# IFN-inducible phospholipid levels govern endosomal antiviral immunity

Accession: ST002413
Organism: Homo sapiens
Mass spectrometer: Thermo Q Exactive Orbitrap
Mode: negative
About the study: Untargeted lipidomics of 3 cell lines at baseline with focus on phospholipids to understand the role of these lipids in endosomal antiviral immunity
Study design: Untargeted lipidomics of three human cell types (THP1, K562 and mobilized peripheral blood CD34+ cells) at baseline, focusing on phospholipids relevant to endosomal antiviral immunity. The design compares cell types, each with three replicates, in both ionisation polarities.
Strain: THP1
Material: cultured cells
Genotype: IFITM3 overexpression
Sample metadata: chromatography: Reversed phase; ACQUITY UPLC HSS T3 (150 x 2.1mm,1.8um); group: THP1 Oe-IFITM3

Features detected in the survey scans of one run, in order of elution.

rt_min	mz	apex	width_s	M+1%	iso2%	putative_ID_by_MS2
12.95	764.5255	4.3e6	12	48	-	PE 38:5, C43H76NO8P [M-H]-
12.95	844.5351	2.4e5	29	-	-
12.95	870.5500	2.0e5	25	43	-
12.95	846.5317	1.3e5	14	48	-
12.95	827.5221	1.1e5	12	-	-
12.97	709.6130	1.5e5	12	52	-
13.00	816.5795	2.1e6	33	49	-	PC 34:2, C42H80NO8P [M+CH3COO]-
13.00	688.4950	1.5e6	18	45	11
13.00	734.5141	7.0e5	19	47	-
13.00	585.4871	2.0e5	5	-	-
13.00	934.6510	1.5e5	7	56	-
13.00	948.6665	1.3e5	7	55	-
13.00	888.6441	1.0e5	7	38	-
13.02	714.5109	2.9e6	16	46	12	PE 34:2, C39H74NO8P [M-H]-
13.02	740.5268	2.6e6	29	44	13	PE 36:3, C41H76NO8P [M-H]-
13.02	828.5793	2.0e6	34	50	-
13.02	793.5382	9.2e5	26	43	13
13.02	842.5949	9.2e5	34	53	15
13.02	377.2743	6.6e5	377	-	-
13.02	819.5542	6.5e5	27	46	12
13.02	822.6169	3.6e5	8	63	22
13.02	884.5673	2.9e5	30	47	-
13.02	845.5699	2.5e5	34	48	15
13.02	792.5353	2.3e5	19	-	-
13.02	394.2643	2.0e5	8	23	-
13.02	586.3292	1.7e5	8	38	14
13.02	615.4974	1.6e5	5	-	-
13.02	700.4165	1.6e5	161	61	26
13.02	282.2084	1.4e5	31	16	-
13.02	283.1925	1.3e5	12	17	-
13.02	910.5828	1.2e5	36	63	25
13.02	782.5003	1.0e5	19	-	-
13.09	683.4261	1.2e5	195	-	-
13.22	722.5160	6.2e6	15	47	12	C41H74NO7P [M-H]-
13.22	790.5390	6.5e5	10	56	-
13.22	807.4944	1.7e5	15	31	-
13.25	804.5199	2.0e5	17	49	11
13.25	790.5029	1.7e5	15	45	-
13.25	785.5122	1.6e5	17	46	-
13.25	760.5301	1.0e5	16	46	-
13.32	774.5451	4.4e5	23	52	-
13.34	393.3753	3.3e5	7	31	-
13.34	764.5519	3.3e5	34	-	-
13.41	765.5554	1.5e5	34	-	-
13.43	807.5537	1.4e5	28	47	14
13.45	702.5109	2.9e5	21	43	10
13.45	772.5975	1.5e5	7	42	-
13.45	789.5872	1.1e5	8	-	-
13.45	786.6130	1.0e5	8	50	-
13.48	599.5029	1.7e6	7	39	8
13.48	367.3593	1.5e6	7	26	4
13.48	582.5126	1.1e6	7	41	7
13.48	596.5284	5.2e5	7	38	9
13.48	572.4838	3.4e5	7	35	31
13.48	734.5393	2.0e5	32	-	-
13.48	536.5063	1.4e5	7	34	-
13.48	620.5396	1.4e5	7	37	-
13.50	748.5315	7.9e6	17	48	-	C43H76NO7P [M-H]-
13.50	728.5268	3.7e5	22	44	-	PE 35:2, C40H76NO8P [M-H]-
13.50	816.5206	3.5e5	17	47	16
13.50	830.5357	2.9e5	17	55	18
13.50	833.5097	2.3e5	15	46	-
13.52	811.5282	2.4e5	17	37	-
13.52	826.5998	1.7e5	29	-	-
13.55	812.5843	3.8e5	29	51	-	C44H82NO7P [M+HCOO]-
13.57	672.5001	1.7e6	18	43	11
13.57	762.5462	2.2e5	10	52	-
13.57	710.5158	1.5e5	33	47	11	C40H73NO7P-
13.59	854.5942	2.9e5	45	63	-	PC 38:4, C46H84NO8P [M+HCOO]-
13.61	736.5301	3.6e5	19	49	14
13.61	868.6106	1.5e5	45	53	-	PC 38:4, C46H84NO8P [M+CH3COO]-
13.64	792.5575	2.1e6	14	51	13	PE 40:5, C45H80NO8P [M-H]-
13.64	760.5541	3.5e5	26	44	-
13.64	761.5116	1.3e5	14	19	-
13.66	698.5157	4.1e6	18	44	11	C39H74NO7P [M-H]-
13.66	766.5419	3.3e6	14	47	13
13.66	786.5687	3.0e5	53	50	-	C42H80NO7P [M+HCOO]-
13.66	852.6153	1.6e5	27	54	-
13.66	800.5849	1.5e5	55	50	-
13.66	834.5323	1.4e5	12	58	-
13.66	780.5201	1.3e5	15	49	-
13.66	848.5457	1.2e5	15	41	-
13.66	783.4944	1.1e5	12	40	-
13.68	838.5997	3.8e5	27	51	-	C47H85NO9P-
13.68	774.5718	1.6e5	12	41	-
13.68	880.6105	1.6e5	34	55	-
13.77	844.5739	1.2e5	29	-	-
13.82	762.5692	2.3e6	26	46	12
13.82	847.5851	4.9e5	34	48	15
13.82	822.5720	4.7e5	31	31	-
13.82	912.5985	2.9e5	37	57	19
13.82	899.5857	1.1e5	34	-	-
13.84	830.5946	5.0e6	31	53	14	PC 36:2, C44H84NO8P [M+HCOO]-
13.84	844.6102	2.1e6	34	53	15	PC 36:2, C44H84NO8P [M+CH3COO]-
13.84	774.5448	1.3e6	15	47	-	C45H77NO7P-
13.84	776.5842	8.8e5	26	48	7	C42H83NO9P-
13.84	872.5666	4.3e5	29	55	-
13.84	736.5553	4.1e5	25	43	-
13.84	369.1603	1.6e5	185	-	-
13.84	820.5654	1.4e5	36	-	-
